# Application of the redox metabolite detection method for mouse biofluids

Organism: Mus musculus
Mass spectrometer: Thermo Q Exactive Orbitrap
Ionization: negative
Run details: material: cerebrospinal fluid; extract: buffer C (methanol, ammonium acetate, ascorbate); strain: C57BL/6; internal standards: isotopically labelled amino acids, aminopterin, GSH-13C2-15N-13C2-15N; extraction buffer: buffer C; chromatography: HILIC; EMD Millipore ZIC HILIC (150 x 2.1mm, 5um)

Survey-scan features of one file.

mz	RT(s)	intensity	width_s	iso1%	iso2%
163.077	439	2.0e4	18	-	-
152.044	439	1.8e4	23	-	-
140.978	441	5.2e4	57	-	-
169.087	441	4.1e4	32	-	-
218.035	441	4.0e4	12	-	-
199.098	441	3.0e4	97	-	-
372.067	441	1.9e4	12	-	-
177.041	441	1.8e4	15	-	-
394.965	442	8.2e4	5	-	-
127.999	442	8.5e4	27	-	-
330.047	442	4.9e4	3	-	-
155.108	442	4.8e4	155	-	-
305.032	442	4.7e4	14	-	-
200.017	442	4.5e4	20	-	-
320.043	442	3.2e4	10	-	-
208.993	442	2.8e4	17	-	-
221.182	442	2.8e4	15	-	-
208.035	442	2.8e4	20	-	-
212.002	442	1.9e4	21	-	-
123.045	442	1.8e4	15	-	-
120.070	444	1.1e5	20	-	-
149.046	444	2.3e4	14	-	-
94.984	444	2.0e4	9	-	-
121.041	444	1.7e4	15	-	-
183.139	444	1.7e4	14	-	-
251.017	444	1.6e4	6	-	-
207.034	445	1.1e5	20	-	-
233.030	445	3.5e4	15	-	-
420.040	445	3.1e4	17	-	-
187.061	445	2.6e4	11	-	-
406.044	445	2.5e4	12	-	-
149.061	445	2.4e4	86	-	-
100.004	445	1.7e4	23	-	-
151.061	447	7.1e4	18	-	-
118.015	447	5.8e4	41	-	-
86.025	447	2.7e4	50	-	-
222.915	447	2.6e4	11	-	-
125.024	447	2.2e4	39	-	-
105.056	447	2.0e4	24	-	-
174.041	447	1.9e4	32	-	-
232.925	447	1.9e4	8	-	-
208.046	447	1.8e4	9	-	-
419.056	447	1.7e4	17	-	-
251.165	447	1.6e4	12	-	-
398.058	448	2.2e4	18	-	-
162.041	448	1.4e5	30	-	-
172.958	448	1.0e5	87	-	-
255.019	448	2.5e4	3	-	-
382.063	448	2.0e4	17	-	-
100.988	448	1.8e4	18	-	-
139.077	450	2.0e4	6	-	-
225.150	450	2.0e4	6	-	-
243.051	450	1.9e4	17	-	-
116.960	451	4.6e4	92	-	-
212.076	451	4.0e4	23	-	-
258.921	451	3.4e4	15	-	-
130.087	451	2.4e4	17	-	-
153.092	451	2.3e4	47	-	-
166.015	451	2.0e4	9	-	-
380.048	451	1.9e4	14	-	-
372.067	451	1.8e4	12	-	-
170.082	451	1.6e4	6	-	-
404.045	452	2.4e4	15	-	-
96.977	453	1.1e5	12	-	-
180.067	453	1.0e5	20	-	-
90.971	453	9.6e4	68	-	-
156.943	453	4.5e4	33	-	-
184.968	453	2.2e4	8	-	-
213.143	453	2.1e4	26	-	-
386.035	453	2.0e4	15	-	-
228.932	454	5.2e4	45	-	-
151.997	454	4.5e4	20	-	-
127.040	454	2.7e4	71	-	-
189.091	454	2.0e4	12	-	-
109.029	454	1.6e4	11	-	-
342.045	454	1.6e4	14	-	-
78.919	456	1.2e5	6	-	-
259.046	456	8.9e4	15	10	-
122.968	456	5.8e4	11	-	-
161.046	456	3.8e4	101	-	-
224.763	456	3.1e4	9	-	-
164.981	456	2.7e4	29	-	-
269.962	456	2.5e4	18	-	-
123.009	456	2.3e4	24	-	-
172.025	456	2.3e4	38	-	-
124.988	456	2.1e4	18	-	-
258.945	456	1.9e4	7	-	-
163.040	456	1.9e4	9	-	-
222.765	457	5.9e4	9	-	-
254.933	457	3.4e4	11	-	-
134.047	457	3.3e4	11	-	-
403.061	457	2.5e4	16	-	-
271.960	457	2.5e4	9	-	-
133.066	457	2.4e4	30	-	-
325.018	457	2.4e4	9	-	-
290.955	457	2.1e4	14	-	-
132.030	457	2.1e4	23	-	-
165.997	457	2.0e4	14	-	-
169.850	457	1.9e4	9	-	-
123.045	457	1.9e4	9	-	-
173.118	457	1.8e4	14	-	-
287.973	457	1.8e4	6	-	-
151.001	457	1.8e4	14	-	-
220.767	457	1.7e4	9	-	-
166.051	457	1.7e4	35	-	-
252.935	459	3.2e4	15	-	-
80.917	459	1.4e5	8	-	-
171.030	459	6.0e4	33	-	-
124.040	459	3.4e4	23	-	-
94.993	459	3.2e4	91	-	-
142.917	459	2.8e4	21	-	-
163.113	459	2.7e4	77	-	-
223.077	459	2.3e4	9	-	-
157.051	459	2.3e4	21	-	-
274.948	459	1.9e4	5	-	-
74.994	459	1.7e4	11	-	-
337.041	460	3.0e4	6	-	-
288.956	460	2.6e4	9	-	-
232.925	460	2.5e4	6	-	-
221.182	460	2.3e4	14	-	-
166.066	460	2.0e4	41	-	-
248.002	460	1.9e4	10	-	-
113.097	460	1.7e4	18	-	-
359.024	462	7.3e4	11	22	-
376.050	462	6.5e4	11	-	-
280.207	462	2.2e4	6	-	-
141.056	462	2.2e4	6	-	-
180.813	462	1.6e4	6	-	-
134.047	463	3.1e4	11	-	-
201.113	463	2.3e4	23	-	-
123.056	463	2.1e4	32	-	-
236.174	463	2.0e4	30	-	-
338.995	463	1.8e4	6	-	-
298.157	463	1.7e4	9	-	-
185.007	465	9.4e4	17	-	-
141.017	465	4.8e4	14	-	-
344.976	465	4.0e4	14	-	-
378.049	465	3.0e4	17	-	-
121.041	465	2.2e4	8	-	-
247.007	465	1.8e4	6	-	-
163.018	466	9.9e4	8	-	-
163.016	466	8.4e4	12	-	-
266.931	466	4.3e4	17	-	-
107.050	466	3.5e4	101	-	-
127.040	466	2.7e4	8	-	-
335.064	466	2.3e4	5	-	-
247.994	466	2.3e4	8	-	-
562.065	466	2.1e4	8	-	-
395.045	468	8.9e4	24	-	-
380.065	468	4.8e4	6	-	-
123.902	468	3.8e4	17	-	-
201.041	468	3.5e4	21	-	-
93.019	468	3.5e4	20	-	-
140.919	468	2.8e4	18	-	-
128.983	468	2.1e4	14	-	-
361.058	468	1.9e4	8	-	-
100.988	468	1.7e4	6	-	-
362.987	469	6.9e4	15	-	-
88.040	469	3.1e4	87	-	-
335.022	469	2.9e4	15	-	-
168.013	469	2.8e4	17	-	-
211.134	469	2.5e4	9	-	-
199.134	469	2.4e4	6	-	-
163.076	469	2.0e4	15	-	-
370.063	469	1.9e4	6	-	-
221.118	469	1.8e4	8	-	-
361.991	469	1.6e4	19	-	-
154.999	471	7.5e4	38	-	-
266.002	471	5.7e4	15	-	-
431.031	471	3.1e4	19	-	-
169.087	471	2.7e4	8	-	-
351.015	471	2.0e4	11	-	-
213.143	471	1.8e4	6	-	-
352.053	471	1.7e4	15	-	-
345.027	472	2.9e4	9	-	-
406.998	472	1.0e5	15	16	37
331.054	472	9.9e4	14	-	-
264.933	472	5.2e4	18	-	-
220.147	472	4.2e4	6	-	-
93.001	472	4.2e4	149	-	-
249.025	472	3.6e4	23	-	-
162.969	472	3.5e4	14	-	-
134.047	472	3.1e4	6	-	-
289.018	472	3.0e4	9	-	-
357.057	472	2.0e4	12	-	-
313.164	472	1.7e4	8	-	-
137.104	472	1.7e4	11	-	-
434.993	472	1.7e4	9	-	-
96.977	474	9.4e4	8	-	-
365.013	474	8.0e4	15	-	-
160.962	474	6.5e4	20	-	-
278.942	474	6.1e4	18	-	-
103.007	474	5.6e4	12	-	-
593.013	474	4.0e4	5	-	-
529.036	474	3.3e4	17	-	-
397.008	474	3.1e4	15	-	-
127.040	474	2.0e4	6	-	-
466.954	474	1.7e4	15	-	-
227.129	474	1.7e4	5	-	-
563.049	475	5.1e4	21	-	-
